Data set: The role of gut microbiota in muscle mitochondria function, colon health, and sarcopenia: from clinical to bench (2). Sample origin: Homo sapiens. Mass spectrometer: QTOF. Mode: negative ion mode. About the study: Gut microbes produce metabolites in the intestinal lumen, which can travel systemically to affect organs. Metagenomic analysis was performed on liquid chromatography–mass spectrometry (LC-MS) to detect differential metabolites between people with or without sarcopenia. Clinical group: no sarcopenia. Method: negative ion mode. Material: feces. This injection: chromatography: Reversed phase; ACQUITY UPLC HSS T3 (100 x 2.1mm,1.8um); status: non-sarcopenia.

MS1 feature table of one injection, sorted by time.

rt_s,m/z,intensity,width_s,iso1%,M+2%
663,156.944,7.8e2,9,-,-
663,429.193,6.6e2,3,-,-
663,84.939,6.0e2,4,-,-
663,529.118,5.1e2,2,-,-
663,367.242,3.4e2,2,-,-
664,391.260,1.0e3,3,-,-
664,393.256,3.7e2,2,-,-
664,178.843,3.6e2,3,-,-
665,159.919,5.0e2,30,-,-
665,114.990,3.0e2,3,-,-
666,258.864,6.8e2,14,-,-
667,146.966,3.0e2,4,-,-
669,634.887,6.3e2,107,-,-
671,113.926,5.4e2,38,-,-
671,612.893,4.1e2,84,-,-
672,84.938,2.8e2,5,-,-
673,114.990,3.2e2,5,-,-
674,155.865,5.7e2,9,-,-
676,253.794,6.2e2,13,-,-
676,255.790,4.2e2,8,-,-
677,770.861,4.7e2,148,-,-
677,983.989,3.8e2,81,-,-
677,174.967,3.3e2,25,-,-
678,465.302,3.1e2,7,-,-
679,293.178,4.2e2,11,-,-
680,146.966,3.4e2,8,-,-
680,363.941,8.7e2,144,-,-
681,786.838,3.1e2,21,-,-
682,469.912,2.9e2,3,-,-
682,325.183,1.3e3,19,-,-
683,529.866,5.8e2,149,-,-
683,339.199,5.5e2,21,-,-
687,146.966,3.6e2,9,-,-
687,199.850,3.6e2,12,-,-
688,235.820,3.4e2,5,-,-
688,469.911,2.9e2,7,-,-
688,153.868,3.5e2,7,-,-
689,61.989,9.5e2,20,-,-
690,155.865,3.3e2,5,-,-
692,159.919,3.6e2,3,-,-
692,514.891,1.1e3,163,-,-
692,138.890,4.0e2,9,-,-
692,101.925,3.0e2,3,-,-
693,84.938,5.0e2,6,-,-
693,97.932,4.7e2,10,-,-
693,113.926,3.9e2,6,-,-
693,216.853,9.3e2,3,-,-
693,340.867,4.4e2,2,-,-
694,156.944,8.9e2,5,-,-
695,60.988,5.4e2,36,-,-
699,226.978,7.9e2,62,-,-
700,457.326,5.2e2,9,-,-
700,786.838,2.9e2,14,-,-
701,268.953,9.4e2,149,-,-
702,114.990,4.1e2,44,-,-
702,494.256,1.3e3,3,40,-
702,174.967,3.5e2,9,-,-
703,379.178,9.2e2,3,-,-
703,340.866,6.5e2,11,-,-
703,339.199,3.2e2,4,-,-
703,394.331,3.1e2,2,-,-
703,563.099,4.3e2,3,-,-
703,317.224,3.5e2,4,-,-
704,101.925,3.4e2,9,-,-
706,469.911,2.9e2,11,-,-
706,115.949,2.5e2,4,-,-
707,284.931,6.2e2,40,-,-
707,243.916,3.2e2,12,-,-
707,84.938,5.1e2,14,-,-
709,216.853,1.4e3,4,-,-
709,563.100,4.6e2,3,-,-
709,339.200,3.1e2,3,-,-
709,379.178,1.2e3,3,-,-
709,118.927,1.1e3,5,-,-
709,97.931,4.7e2,13,-,-
709,325.183,3.7e2,2,-,-
709,485.280,3.1e2,2,-,-
710,1036.992,6.5e2,283,-,-
710,457.225,4.4e2,2,-,-
710,79.958,3.0e2,14,-,-
711,393.276,7.3e2,4,-,-
711,500.912,4.8e2,146,-,-
711,786.839,2.9e2,10,-,-
713,234.819,4.6e2,11,-,-
716,110.984,1.0e3,132,-,-
716,628.871,3.4e2,3,-,-
717,190.944,3.6e2,8,-,-
717,520.908,9.1e2,136,-,-
718,269.248,9.0e2,4,-,-
718,499.916,6.4e2,126,-,-
719,786.839,2.9e2,5,-,-
719,983.990,3.0e2,4,-,-
722,393.892,1.3e3,140,-,-
722,469.912,3.3e2,7,-,-
723,249.963,4.5e2,119,-,-
723,612.893,4.4e2,23,-,-
724,160.938,5.9e2,4,-,-
724,197.962,1.0e3,3,-,-
724,103.977,8.8e2,4,-,-
724,119.947,8.5e2,2,-,-
724,381.172,8.5e2,3,-,-
724,485.281,7.9e2,2,-,-
724,97.931,7.2e2,2,-,-
724,79.958,4.9e2,3,-,-
724,339.202,4.0e2,3,-,-
724,84.938,3.3e2,3,-,-
725,366.225,1.4e3,3,-,-
725,639.555,9.0e2,3,-,-
725,118.969,4.2e2,2,-,-
726,609.258,1.3e3,2,-,-
726,101.002,1.3e3,3,-,-
726,493.292,1.0e3,4,-,-
726,138.019,5.2e2,2,-,-
726,467.276,4.8e2,4,-,-
726,283.258,4.0e2,4,-,-
726,156.991,7.6e2,2,-,-
726,351.250,7.3e2,2,-,-
726,337.235,5.9e2,2,-,-
726,181.072,5.4e2,3,-,-
726,635.451,3.8e2,4,-,-
726,509.287,2.9e2,2,-,-
727,279.232,4.5e2,3,-,-
727,381.007,1.3e3,2,-,-
727,255.232,1.3e3,5,-,-
727,463.009,5.5e2,2,-,-
728,254.997,6.0e2,3,-,-
728,423.260,6.0e2,2,-,-
728,441.016,1.4e3,2,29,-
728,157.035,1.1e3,3,-,-
728,439.236,1.1e3,5,-,-
728,201.957,7.0e2,2,-,-
728,538.995,5.5e2,6,-,-
729,599.005,8.8e2,3,-,-
729,346.011,7.6e2,3,-,-
729,756.993,5.8e2,3,-,-
729,597.224,4.8e2,4,-,-
729,696.981,3.7e2,5,-,-
729,583.027,3.2e2,2,-,-
729,674.990,1.2e3,3,-,-
729,174.993,8.4e2,9,-,-
729,334.975,7.6e2,7,-,-
729,694.961,6.4e2,2,-,-
730,156.982,1.1e3,5,-,-
730,772.969,1.1e3,3,-,-
730,536.972,1.0e3,3,-,-
730,554.945,6.2e2,3,-,-
730,129.024,4.5e2,7,-,-
730,792.940,4.2e2,2,-,-
730,396.958,3.9e2,5,-,-
730,930.959,3.6e2,2,-,-
730,708.940,1.1e3,3,-,-
730,848.956,8.8e2,2,-,-
730,790.943,8.3e2,3,-,-
730,414.928,7.8e2,4,-,-
730,710.937,5.8e2,2,-,-
730,866.928,5.0e2,2,-,-
730,202.986,3.5e2,2,-,-
730,618.974,3.4e2,3,-,-
730,982.902,3.4e2,2,-,-
730,634.952,3.3e2,3,-,-
730,808.922,3.1e2,2,-,-
730,588.894,2.9e2,3,-,-
731,175.963,8.3e2,5,-,-
731,632.955,7.9e2,5,-,-
731,377.966,7.4e2,10,-,-
731,131.973,6.3e2,5,-,-
731,361.988,5.9e2,9,-,-
731,568.926,5.1e2,4,-,-
731,570.920,5.0e2,3,-,-
731,350.946,4.8e2,11,-,-
731,650.930,4.0e2,3,-,-
731,368.923,8.6e2,6,-,-
731,474.967,8.2e2,7,-,-
731,238.969,7.6e2,6,-,-
731,370.919,7.5e2,5,-,-
731,386.891,6.8e2,4,-,-
731,388.888,5.6e2,6,-,-
731,428.962,4.6e2,5,-,-
731,190.984,4.4e2,4,-,-
731,177.957,4.1e2,3,-,-
731,476.962,4.0e2,5,-,-
731,649.201,2.9e2,2,-,-
732,237.950,1.1e3,8,-,-
732,212.927,9.9e2,8,-,-
732,413.912,5.7e2,6,-,-
732,416.926,3.1e2,2,-,-
732,395.938,3.1e2,4,-,-
732,231.978,4.7e2,8,-,-
732,181.072,4.0e2,7,-,-
733,270.974,8.8e2,12,-,-
733,415.907,4.2e2,4,-,-
733,316.978,4.1e2,8,-,-
733,263.035,3.7e2,5,-,-
733,221.024,3.1e2,4,-,-
733,107.929,3.1e2,4,-,-
734,372.885,4.8e2,10,-,-
734,381.958,4.8e2,7,-,-
734,493.292,3.7e2,9,-,-
734,510.906,3.0e2,6,-,-
734,176.985,7.0e2,12,-,-
